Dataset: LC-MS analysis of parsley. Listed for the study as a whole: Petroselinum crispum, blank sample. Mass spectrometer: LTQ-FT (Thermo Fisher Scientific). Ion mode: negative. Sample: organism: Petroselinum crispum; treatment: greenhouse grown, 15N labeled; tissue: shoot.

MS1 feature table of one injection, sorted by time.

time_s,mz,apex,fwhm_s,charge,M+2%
2931,1329.364,1.6e4,14,-,-
2933,1171.376,2.6e4,11,1,-
2933,809.215,2.0e4,14,-,-
2935,613.914,3.5e4,26,-,-
2935,480.458,3.2e4,26,-,-
2935,736.698,3.2e4,19,-,-
2935,552.530,3.0e4,17,-,-
2935,507.209,2.0e4,13,-,-
2935,409.280,2.0e4,32,-,-
2935,789.311,1.9e4,30,-,-
2937,1399.341,2.4e4,14,1,-
2937,650.014,2.0e4,11,-,-
2937,1359.375,1.9e4,36,1,-
2940,417.177,5.9e4,22,1,-
2942,415.161,4.9e4,18,-,-
2942,1141.271,3.6e4,16,1,-
2942,690.698,2.9e4,13,-,-
2942,552.560,2.5e4,21,-,-
2942,1305.468,2.3e4,20,-,-
2942,1041.478,1.8e4,11,-,-
2945,526.242,4.4e4,13,-,-
2945,581.632,4.3e4,18,-,-
2945,1123.352,3.5e4,18,-,-
2945,480.481,3.1e4,15,-,-
2945,871.361,2.9e4,13,-,-
2945,442.044,2.2e4,11,-,-
2945,409.299,2.1e4,24,-,-
2946,1135.352,7.2e4,15,1,17
2946,693.334,2.5e4,31,-,-
2946,411.203,2.3e4,15,-,-
2946,480.463,2.2e4,11,-,-
2946,1105.343,2.1e4,11,1,-
2946,1375.303,2.0e4,13,1,-
2946,690.662,1.8e4,24,-,-
2949,679.133,7.0e4,26,-,-
2949,679.357,6.2e4,13,1,-
2949,551.199,2.9e4,24,-,-
2949,505.193,2.5e4,13,-,-
2949,1185.353,2.0e4,8,-,-
2951,1179.342,4.0e4,13,1,20
2951,545.188,3.8e4,15,1,-
2951,1381.329,2.8e4,18,-,-
2951,499.183,2.5e4,15,-,-
2953,679.172,3.9e4,36,-,-
2955,1360.815,9.3e4,32,1,-
2955,502.318,1.6e4,24,-,-
2957,526.221,2.9e4,23,-,-
2957,613.921,2.4e4,17,-,-
2957,552.531,2.0e4,17,-,-
2957,850.047,1.9e4,13,-,-
2957,135.833,1.8e4,40,-,-
2959,299.057,4.6e4,31,-,-
2959,1243.266,2.1e4,16,1,-
2959,633.183,2.0e4,23,1,-
2961,679.133,7.1e4,23,-,-
2963,489.198,4.0e4,16,1,-
2963,1245.316,3.4e4,11,1,-
2965,565.157,7.3e4,16,1,-
2965,1127.383,6.1e4,12,1,23
2965,875.356,4.9e4,12,1,-
2965,447.224,4.6e4,14,1,-
2965,871.325,3.8e4,14,1,-
2965,1107.239,3.4e4,12,-,-
2965,993.289,2.7e4,12,1,-
2965,1201.493,2.2e4,12,1,-
2967,1125.367,5.3e4,14,1,-
2967,493.229,5.0e4,16,1,-
2967,581.658,4.5e4,8,-,-
2967,526.263,4.3e4,6,-,-
2967,1123.352,3.8e4,18,1,-
2967,567.339,3.3e4,18,1,-
2967,445.208,3.1e4,19,-,-
2967,480.501,3.0e4,16,-,-
2967,690.710,2.8e4,24,-,-
2967,179.072,2.8e4,13,-,-
2967,1105.115,2.4e4,12,-,-
2967,1108.407,2.4e4,10,-,-
2967,949.465,2.3e4,10,1,-
2967,442.062,1.8e4,6,-,-
2969,680.274,9.0e4,14,-,-
2969,427.125,6.3e4,20,-,-
2969,873.340,5.1e4,14,1,-
2969,650.074,3.7e4,16,-,-
2969,613.960,3.3e4,14,-,-
2969,480.495,2.9e4,12,-,-
2969,179.071,2.7e4,20,-,-
2969,736.753,2.6e4,16,-,-
2969,1360.431,2.0e4,12,-,-
2969,850.096,1.8e4,12,-,-
2969,1107.218,1.8e4,16,-,-
2969,442.055,1.8e4,10,-,-
2971,919.345,4.2e4,11,1,-
2971,526.248,4.2e4,10,-,-
2971,1331.421,3.3e4,10,1,14
2971,480.487,2.9e4,24,-,-
2971,690.696,2.6e4,16,-,-
2971,736.740,2.6e4,39,-,-
2971,442.049,1.8e4,16,-,-
2971,767.371,1.6e4,20,-,-
2973,1171.373,3.6e4,15,1,-
